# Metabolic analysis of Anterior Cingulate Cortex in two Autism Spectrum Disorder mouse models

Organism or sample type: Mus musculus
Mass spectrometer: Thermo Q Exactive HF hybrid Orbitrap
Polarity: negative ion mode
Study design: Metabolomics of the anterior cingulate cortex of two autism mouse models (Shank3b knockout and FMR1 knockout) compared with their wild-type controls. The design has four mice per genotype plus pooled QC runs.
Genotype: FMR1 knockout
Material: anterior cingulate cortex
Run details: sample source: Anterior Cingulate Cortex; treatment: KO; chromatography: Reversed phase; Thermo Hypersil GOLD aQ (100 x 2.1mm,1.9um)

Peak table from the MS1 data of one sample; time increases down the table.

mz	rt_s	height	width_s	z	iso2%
115.898	902	3.1e5	27	-	-
342.271	903	1.1e6	7	-	-
388.278	903	1.0e6	8	-	-
636.507	903	8.8e5	4	-	-
613.521	903	7.8e5	3	-	-
191.071	903	6.0e5	16	-	-
681.446	903	4.1e5	7	-	-
115.943	903	3.8e5	11	-	-
885.551	903	5.4e5	22	1	-
485.225	903	4.7e5	3	-	-
531.231	904	6.1e5	11	1	-
667.480	904	5.5e5	5	-	-
593.411	904	3.1e5	4	-	-
413.269	905	8.2e5	5	-	-
436.293	905	7.0e5	3	-	-
346.248	905	4.6e5	13	-	-
606.380	905	3.3e5	4	-	-
433.259	905	3.1e5	4	-	-
389.252	905	3.0e5	12	-	-
748.531	905	2.8e5	11	-	-
832.610	905	2.5e5	13	-	-
636.354	905	2.4e5	8	-	-
409.246	906	9.4e5	17	1	-
431.190	906	4.7e5	6	-	-
257.240	906	1.6e5	16	-	-
115.916	906	1.4e5	30	-	-
522.285	906	1.2e5	7	-	-
415.308	907	8.6e5	5	1	-
241.218	907	2.2e5	81	-	-
338.217	907	2.1e5	5	-	-
844.609	907	1.8e5	18	-	-
299.260	907	1.4e5	10	-	-
117.926	907	1.2e5	33	-	-
363.240	907	1.2e5	10	-	-
816.579	907	1.1e5	17	-	-
250.145	907	9.4e4	88	-	-
159.940	908	9.2e5	95	-	-
431.155	908	4.8e5	17	1	-
161.936	908	4.3e5	94	1	-
141.929	908	3.5e5	98	-	-
511.306	908	3.2e5	5	-	-
580.327	908	2.9e5	6	-	-
419.244	908	2.8e5	16	-	-
143.925	908	1.8e5	56	-	-
641.241	908	1.7e5	6	1	-
546.283	908	1.5e5	6	-	-
230.870	908	1.3e5	40	-	-
119.925	908	1.2e5	84	-	-
854.500	908	1.0e5	8	-	-
409.264	909	6.6e5	7	1	-
135.895	909	2.0e5	87	-	-
319.265	909	1.8e5	7	-	-
201.860	909	1.5e5	44	-	-
230.939	910	3.1e5	59	-	-
367.359	910	2.5e5	11	-	-
596.359	910	1.6e5	9	-	-
374.240	911	1.9e5	15	-	-
162.931	911	1.4e5	20	-	-
506.327	911	9.5e4	4	-	-
870.626	911	2.5e5	18	1	-
229.943	911	2.4e5	55	-	-
698.425	911	1.9e5	6	-	-
746.564	911	1.9e5	15	-	-
407.191	911	1.6e5	5	-	-
413.290	911	1.3e5	4	-	-
389.269	911	1.2e5	4	-	-
453.291	912	4.3e5	5	1	-
487.255	912	2.7e5	15	-	-
792.580	912	2.0e5	18	-	-
214.860	912	1.5e5	19	-	-
465.247	912	1.3e5	15	1	-
712.443	912	1.0e5	4	-	-
203.946	913	3.2e5	85	-	-
421.240	913	2.4e5	16	-	-
420.243	913	2.4e5	14	-	-
430.159	913	2.4e5	17	-	-
418.247	913	2.2e5	15	-	-
199.851	913	1.4e5	72	-	-
341.147	913	1.1e5	14	-	-
173.955	913	1.0e5	83	-	-
278.050	913	1.0e5	17	-	-
463.252	914	1.6e5	16	-	-
462.255	914	1.3e5	15	-	-
760.493	914	1.1e5	5	-	-
834.587	914	1.1e5	19	-	-
486.258	914	1.1e5	13	-	-
387.148	915	7.1e5	14	1	-
445.241	915	5.3e5	19	1	25
488.251	915	4.8e5	14	-	-
489.248	915	3.7e5	16	1	-
217.854	915	3.1e5	21	-	-
497.317	915	2.4e5	7	1	-
443.067	915	2.2e5	14	1	-
386.151	915	1.6e5	13	-	-
532.258	915	1.5e5	15	-	-
422.239	915	1.3e5	13	-	-
671.456	915	1.2e5	14	1	-
670.458	915	1.1e5	12	-	-
537.322	915	1.1e5	10	-	-
531.262	915	1.1e5	13	-	-
458.260	915	1.0e5	15	-	-
244.220	915	2.7e5	15	-	-
342.248	915	1.8e5	6	-	-
464.251	915	1.7e5	16	-	-
423.235	915	9.9e4	13	-	-
710.560	916	1.9e5	11	1	-
541.343	916	1.6e5	5	-	-
800.936	916	1.4e5	11	2	-
533.255	916	9.6e4	14	-	-
407.354	916	3.1e5	7	-	-
585.433	916	1.8e5	4	1	-
379.229	916	1.5e5	14	-	-
165.041	916	1.4e5	7	-	-
770.926	916	1.3e5	13	2	-
378.233	916	1.3e5	15	-	-
340.232	916	1.3e5	5	-	-
149.009	916	1.1e5	91	-	-
506.327	917	1.2e5	5	-	-
437.269	919	3.4e5	6	1	-
508.342	919	2.1e5	6	-	-
598.375	919	2.0e5	6	-	-
208.922	919	1.4e5	89	-	-
810.506	920	1.7e5	6	1	-
283.173	922	6.8e5	6	-	-
368.264	922	2.2e5	5	-	-
205.943	922	9.6e4	74	-	-
464.316	923	3.7e5	5	-	-
115.943	923	2.0e5	30	-	-
265.254	923	1.9e5	6	-	-
786.531	923	1.1e5	20	-	-
443.248	924	5.7e5	6	-	-
399.312	924	3.0e5	6	-	-
898.511	924	1.0e5	17	-	-
265.126	924	9.4e4	98	-	-
389.289	925	1.1e6	6	1	-
365.268	925	9.5e5	7	1	-
383.190	925	7.7e5	7	1	-
337.273	925	7.0e5	6	1	-
345.282	925	6.8e5	6	1	-
831.678	925	5.6e5	5	1	19
388.293	925	5.4e5	6	-	-
459.227	925	2.7e5	7	-	-
909.656	925	2.7e5	6	1	33
284.715	925	2.4e5	6	-	-
619.481	925	2.1e5	6	1	-
344.286	925	1.8e5	6	-	-
381.263	925	1.6e5	6	-	-
461.225	925	1.4e5	6	-	-
393.269	925	1.2e5	4	-	-
338.208	925	9.9e4	10	-	-
257.176	925	9.5e4	93	-	-
624.559	926	7.9e5	10	1	-
284.181	926	4.7e5	7	-	-
564.537	926	4.0e5	8	1	-
485.274	926	3.2e5	8	1	-
589.519	926	2.6e5	4	-	-
284.931	926	2.6e5	5	-	-
281.612	926	2.5e5	5	-	-
115.899	926	2.2e5	31	-	-
567.536	926	2.2e5	4	-	-
460.226	926	2.1e5	7	-	-
585.199	926	2.0e5	8	1	-
936.579	926	1.9e5	8	1	-
455.252	926	1.8e5	31	-	-
605.465	926	1.3e5	5	-	-
437.199	926	1.3e5	7	-	-
403.305	926	1.3e5	6	-	-
183.030	926	1.2e5	95	-	-
890.466	926	1.1e5	8	-	-
363.240	926	1.0e5	8	-	-
341.224	926	9.7e4	5	-	-
631.382	926	9.4e4	5	-	-
115.923	927	2.2e5	29	-	-
608.396	927	2.0e5	5	-	-
529.281	927	1.8e5	8	1	-
573.289	927	9.9e4	6	-	-
417.323	929	6.7e5	4	1	-
308.297	930	5.7e5	5	1	-
427.323	931	1.9e5	7	1	-
274.972	931	1.6e5	93	-	-
167.835	932	1.2e5	67	-	-
391.284	933	1.4e5	5	-	-
415.305	933	1.2e5	6	-	-
804.615	933	6.7e5	19	1	14
716.526	933	4.4e5	9	1	-
409.206	933	2.0e5	5	1	-
163.841	934	3.6e5	67	-	-
165.838	934	3.6e5	64	-	-
786.505	935	1.6e5	5	1	-
862.564	937	2.0e5	11	-	-
223.029	937	3.2e5	19	-	-
736.576	938	3.1e5	12	1	14
310.276	938	1.5e5	4	-	-
863.567	938	1.0e5	10	-	-
912.576	938	4.2e5	8	1	19
763.328	938	2.7e5	67	-	-
115.899	938	1.3e5	5	-	-
773.587	941	1.8e5	7	1	-
765.327	941	1.1e5	74	-	-
703.555	941	1.0e5	11	-	-
252.929	941	1.0e5	90	-	-
335.296	942	3.2e5	6	1	-
297.281	942	2.8e5	10	1	-
474.154	944	1.6e5	92	-	-
919.488	945	1.7e5	20	-	-
918.986	945	4.8e5	20	1	-
817.647	945	2.1e5	17	1	-
764.329	945	1.8e5	66	-	-
746.374	945	1.8e5	94	-	-
881.522	946	1.3e5	15	-	-
409.312	947	9.5e4	5	-	-
798.649	948	6.1e5	11	-	-
858.670	948	3.0e5	11	1	-
686.355	948	2.5e5	94	-	-
799.652	949	3.1e5	11	1	-
838.564	950	3.2e5	12	1	-
115.923	950	2.0e5	20	-	-
1256.932	952	1.6e5	6	-	-
789.615	954	1.0e6	13	1	13
685.354	954	4.5e5	110	-	-
644.504	954	1.3e5	13	-	-
836.604	956	3.3e5	19	1	-
742.542	956	3.2e5	10	1	19
888.578	956	3.2e5	9	1	23
675.498	956	1.1e5	18	-	-
628.383	957	2.2e5	58	1	-
806.501	957	1.0e5	19	-	-
548.407	958	5.1e5	85	-	-
115.899	958	1.5e5	6	-	-
260.956	958	1.4e5	90	-	-
718.541	958	9.5e4	16	-	-
168.964	959	1.9e5	88	-	-
115.944	959	1.5e5	17	-	-
239.060	959	1.4e5	39	-	-
311.296	960	9.8e5	8	1	-
627.383	960	6.3e5	58	-	-
808.573	960	5.5e5	16	1	13
896.642	960	3.4e5	14	-	-
428.204	960	2.3e5	77	-	-
859.528	960	2.0e5	15	-	-
778.562	960	1.2e5	8	-	-
707.386	960	1.0e5	48	-	-
701.366	961	1.3e5	87	-	-
702.546	961	1.2e5	10	1	-
759.336	961	1.1e5	32	-	-
663.358	961	1.0e5	32	-	-
904.622	961	1.0e5	22	-	-
768.533	961	9.6e4	14	-	-
687.405	962	9.6e5	63	-	-
487.169	962	4.6e5	107	-	-
647.467	962	1.9e5	15	1	-
671.389	962	1.4e5	56	-	-
647.365	962	1.3e5	35	-	-
429.198	962	1.0e5	60	-	-
864.507	962	1.0e5	15	1	-
897.645	963	1.7e5	16	1	-
115.898	963	1.6e5	28	-	-
336.328	964	4.1e5	6	1	-
182.979	964	1.8e5	71	-	-
665.395	964	1.0e5	44	1	66
892.610	964	3.2e5	11	1	17
688.406	964	3.1e5	46	-	-
745.371	964	3.1e5	96	-	-
414.188	964	2.9e5	74	-	-
200.990	964	1.5e5	84	-	-
713.380	964	1.2e5	79	-	-
215.005	964	9.5e4	69	-	-
747.371	964	9.5e4	92	-	-
769.505	965	5.7e5	13	1	19
757.335	965	3.0e5	57	1	-
882.532	965	2.8e5	16	-	-
661.360	965	1.9e5	44	1	-
699.366	966	4.5e5	88	-	-
911.617	966	2.3e5	59	1	-
415.182	966	1.2e5	69	-	-
465.308	967	3.0e5	20	1	-
699.420	968	3.9e5	94	1	-
833.520	968	1.9e5	17	-	-
653.414	968	1.6e5	60	-	-
860.508	968	1.3e5	6	1	-
862.436	968	1.2e5	6	1	-
193.016	968	9.8e4	106	-	-
207.031	968	9.6e4	98	-	-
864.578	969	2.7e5	9	1	-
167.019	970	1.8e5	100	-	-
115.943	970	1.7e5	31	-	-
501.184	970	1.4e5	75	-	-
594.413	970	1.1e5	73	-	-
832.516	971	3.1e5	18	-	-
605.428	971	2.8e5	80	-	-
115.923	971	1.9e5	11	-	-
596.528	971	1.1e5	6	-	-
269.010	971	9.3e4	100	-	-
883.537	972	1.0e6	18	1	18
778.578	972	9.3e5	10	1	14
824.665	972	5.3e5	12	1	-
884.685	972	2.4e5	11	1	22
919.559	972	1.2e5	19	-	-
838.644	973	1.8e5	17	1	-
302.291	973	9.8e4	8	-	-
772.588	974	1.4e5	18	-	-
823.584	974	1.1e5	14	1	-
744.558	974	9.3e4	17	-	-
701.514	975	4.5e5	14	1	-
750.547	975	2.7e5	9	1	-
801.945	975	2.6e5	15	2	-
561.421	975	2.4e5	58	-	-
115.899	975	1.6e5	22	-	-
834.589	975	7.0e5	17	-	-
838.540	975	3.4e5	6	1	17
832.327	975	3.1e5	6	1	-
771.933	975	2.9e5	11	2	-
673.483	975	2.7e5	16	1	-
918.555	975	2.1e5	19	-	-
181.035	975	2.1e5	99	-	-
312.291	975	1.5e5	6	-	-
960.618	975	1.3e5	17	-	-
890.526	975	1.2e5	17	1	-
727.531	976	1.6e5	17	-	-
913.619	976	9.6e4	53	-	-
832.610	976	2.6e5	18	1	-
822.579	976	2.2e5	18	-	-
621.443	976	1.4e5	56	-	-
794.548	976	1.4e5	14	1	-
835.592	977	3.4e5	16	-	-
647.331	977	2.0e5	55	1	-
550.404	977	1.3e5	66	-	-
786.604	977	1.2e5	17	1	-
701.420	977	1.0e5	63	-	-
804.579	978	1.6e5	14	1	-
697.423	978	1.1e5	52	-	-
562.423	978	1.1e5	44	-	-
699.498	978	1.1e5	18	-	-
983.548	978	9.9e4	36	1	-
746.515	979	9.4e4	7	-	-
795.520	981	1.9e5	13	1	-
108.997	982	4.9e5	99	-	-
435.134	982	1.3e5	56	-	-
853.597	982	1.2e5	52	-	-
700.531	982	3.7e5	10	1	-
851.596	982	3.0e5	57	-	-
911.562	982	1.6e5	58	-	-
890.634	982	1.4e5	24	-	-
884.601	982	1.0e5	12	1	-
174.935	982	9.8e4	94	-	-
868.611	983	5.5e5	13	1	18
694.474	983	2.9e5	6	1	-
700.368	983	2.6e5	87	-	-
598.499	983	2.1e5	7	1	33
588.519	983	1.8e5	7	-	-
608.526	983	1.2e5	5	-	-
165.041	983	1.1e5	13	-	-
989.540	985	2.1e5	77	1	61
852.598	985	2.0e5	58	-	-
115.923	985	1.6e5	11	-	-
488.170	986	1.7e5	92	-	-
232.005	986	1.4e5	66	-	-
649.554	987	4.8e5	7	1	-
742.586	987	1.2e5	6	-	-
163.005	988	1.0e5	67	-	-
260.000	989	1.4e5	97	-	-
888.627	990	7.3e5	23	1	-
764.549	990	2.7e5	4	1	-
761.584	990	2.3e5	9	1	-
826.680	990	2.1e5	13	1	-
776.562	990	1.9e5	8	1	-
886.700	990	1.1e5	11	1	-
395.390	990	1.0e5	14	-	-
773.620	990	1.0e5	51	1	-
880.574	990	9.2e5	9	1	18
850.563	990	2.1e5	8	1	-
714.510	990	1.7e5	10	1	-
936.509	990	1.3e5	8	1	-
838.562	990	1.0e5	15	-	-
865.505	992	2.8e5	13	1	-
840.533	992	1.6e5	9	1	43
750.547	993	6.5e5	9	1	13
844.610	993	3.0e5	15	1	-
978.572	993	1.3e5	10	1	-
115.925	993	1.2e5	33	-	-
931.497	995	1.3e5	26	-	-
268.013	995	1.1e5	72	-	-
885.553	996	5.3e5	18	1	21
339.328	997	2.0e5	12	1	-
872.642	999	1.9e5	16	1	-
951.472	999	1.2e5	18	1	-
675.570	1000	1.6e5	8	1	-
931.999	1000	1.4e5	27	2	-
844.514	1000	1.2e5	7	1	-
788.548	1000	1.2e5	18	-	-
856.514	1001	9.9e4	18	-	-
787.600	1001	4.3e5	9	1	15
808.670	1002	1.2e5	11	1	-
726.547	1002	1.3e5	11	-	-
806.554	1003	1.4e5	20	-	-
890.594	1005	8.5e5	11	1	20
868.691	1005	2.3e5	12	-	-
856.573	1005	1.8e5	9	-	-
843.590	1005	1.1e5	9	-	-
754.578	1005	1.1e5	12	-	-
